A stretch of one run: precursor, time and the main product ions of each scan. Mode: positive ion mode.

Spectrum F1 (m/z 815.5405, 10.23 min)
815.541 100
796.527 2
795.523 4
738.491 3
737.482 6
680.450 2
679.448 8
677.428 2
622.405 4
621.401 10
619.387 3
564.362 2
563.360 9
561.345 2
506.324 2
505.320 10
503.304 2
448.286 3
447.281 10
445.268 2
389.242 7
371.230 2
331.201 4
313.188 3
273.177 2
244.160 2
233.170 4
215.141 3
186.119 5
175.128 7
157.118 4
157.099 4
117.088 11
115.074 2
99.077 3
87.043 2

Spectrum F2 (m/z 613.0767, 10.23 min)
611.374 38
579.353 60
564.365 29
563.357 49
521.314 49
505.319 61
503.308 36
491.307 32
463.270 48
448.286 30
447.280 100
446.277 48
433.265 56
419.249 30
417.244 46
405.239 46
389.240 94
388.235 40
371.232 43
359.214 45
313.194 32
197.110 28
175.129 54
157.116 42
157.100 37
137.104 33
133.082 52
117.087 44
115.072 55
99.076 39
87.042 29

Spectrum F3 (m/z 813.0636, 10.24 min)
810.169 16
809.837 13
796.533 11
795.523 25
738.490 20
737.484 48
681.458 11
680.442 21
679.442 60
622.405 16
621.402 51
619.386 13
564.368 19
563.363 78
561.352 11
506.324 17
505.320 56
448.290 11
447.281 74
390.246 14
389.242 56
331.199 23
313.190 12
244.160 17
234.175 10
233.169 46
215.139 19
186.118 47
175.129 64
157.119 38
157.099 34
117.088 100
115.072 29
108.083 11
99.079 31
87.042 18

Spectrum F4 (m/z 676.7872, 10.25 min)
674.105 49
673.766 94
673.425 54
667.414 26
665.429 33
651.418 59
637.395 39
623.380 39
607.383 31
593.373 25
549.348 29
535.337 27
521.322 29
505.321 25
491.310 27
477.293 32
463.280 32
453.279 27
446.275 40
419.253 69
405.238 51
391.224 33
389.241 27
388.237 25
361.209 28
347.193 35
233.167 30
175.130 52
157.118 51
133.083 49
117.088 100
115.071 42
89.058 35
87.041 26

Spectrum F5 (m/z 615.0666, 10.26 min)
615.066 100
579.362 6
564.361 3
563.361 6
549.347 3
521.319 5
506.333 3
505.323 5
504.821 3
475.297 4
463.275 7
447.285 7
433.263 3
417.257 6
409.256 3
405.237 4
389.244 4
388.228 3
375.227 3
351.220 4
330.193 3
322.198 3
313.194 3
175.130 7
133.081 4
117.087 7
115.072 4
99.079 3
89.057 4

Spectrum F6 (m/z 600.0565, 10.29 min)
600.056 100
597.404 3
594.378 3
593.371 3
569.359 3
564.367 2
563.358 4
535.331 3
511.316 3
506.322 3
505.331 3
477.286 5
453.279 3
448.287 2
447.279 7
433.265 2
419.248 4
409.254 2
395.242 3
389.246 5
371.231 2
361.213 4
343.203 3
331.204 2
233.165 3
175.129 3
157.100 2
117.088 8
115.071 4
99.078 5
89.056 3
87.041 5
81.030 3

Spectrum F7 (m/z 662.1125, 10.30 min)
659.421 80
659.088 93
658.759 74
651.412 49
623.384 35
621.404 35
593.372 56
579.352 32
563.361 40
535.332 56
533.340 46
521.316 48
497.311 34
477.296 43
463.268 57
447.285 66
446.277 45
431.266 38
419.251 69
410.250 36
395.245 36
388.235 32
374.220 39
361.205 34
233.169 46
175.128 95
157.119 44
133.083 40
117.087 100
115.073 69
89.059 38

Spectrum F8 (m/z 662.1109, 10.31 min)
659.423 80
659.089 89
658.761 71
651.414 95
623.378 39
621.402 45
593.376 36
579.359 44
563.362 35
549.357 40
521.319 33
505.320 39
463.275 37
453.280 42
447.278 47
433.267 40
419.249 47
395.242 56
388.234 38
377.200 35
375.227 38
371.228 44
366.226 34
347.192 34
191.122 46
175.130 95
157.120 75
133.082 37
117.087 100
115.073 64
108.083 50
99.078 70
89.055 34
87.042 52
81.030 48

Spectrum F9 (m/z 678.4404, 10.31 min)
678.438 100
676.436 2
675.432 2
665.431 2
621.409 5
607.387 2
564.367 2
563.357 3
551.324 3
549.345 3
512.317 3
505.319 4
483.291 3
467.305 2
454.279 2
447.281 5
435.247 3
421.232 2
417.261 2
409.258 2
389.242 4
377.204 2
331.196 2
233.168 3
197.110 2
177.107 2
175.129 4
173.095 3
157.119 4
133.082 4
117.087 4
115.073 3
99.077 3
89.058 3
87.043 2

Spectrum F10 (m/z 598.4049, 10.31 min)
595.710 31
595.368 50
593.369 35
564.356 55
563.363 100
535.323 33
505.323 74
491.308 36
477.296 34
453.288 30
447.284 95
433.270 30
419.250 45
395.251 40
389.241 48
366.216 48
331.205 39
175.130 52
157.119 56
157.096 32
117.088 62
115.075 28
107.964 34
99.078 29
87.043 34

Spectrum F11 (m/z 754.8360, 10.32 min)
754.831 100
752.479 23
752.147 26
751.469 45
751.137 33
725.457 24
709.445 24
678.438 20
621.409 20
593.371 21
565.353 23
512.310 18
505.318 18
477.291 28
463.276 27
461.279 19
446.279 21
433.258 20
419.253 19
405.236 19
403.241 21
395.240 24
361.215 25
333.184 20
215.142 20
188.101 22
175.129 52
157.118 44
144.074 22
133.082 43
117.088 65
115.072 29
108.083 28
99.075 25
89.055 31
87.042 21

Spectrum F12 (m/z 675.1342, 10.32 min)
673.433 51
673.095 100
672.760 58
653.395 30
622.405 22
621.400 46
595.354 27
570.352 23
563.360 40
519.320 22
512.311 26
505.321 48
491.309 28
479.271 23
467.295 21
454.275 32
447.279 50
438.284 25
431.266 26
409.252 21
396.232 42
389.239 60
363.190 26
331.198 20
186.120 32
175.130 38
157.117 50
157.100 44
133.083 34
117.088 83
115.072 44
99.078 35
89.056 22

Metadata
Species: Rattus norvegicus
Instrument: impact
Method: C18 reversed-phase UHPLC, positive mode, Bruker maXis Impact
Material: cecal content
Repository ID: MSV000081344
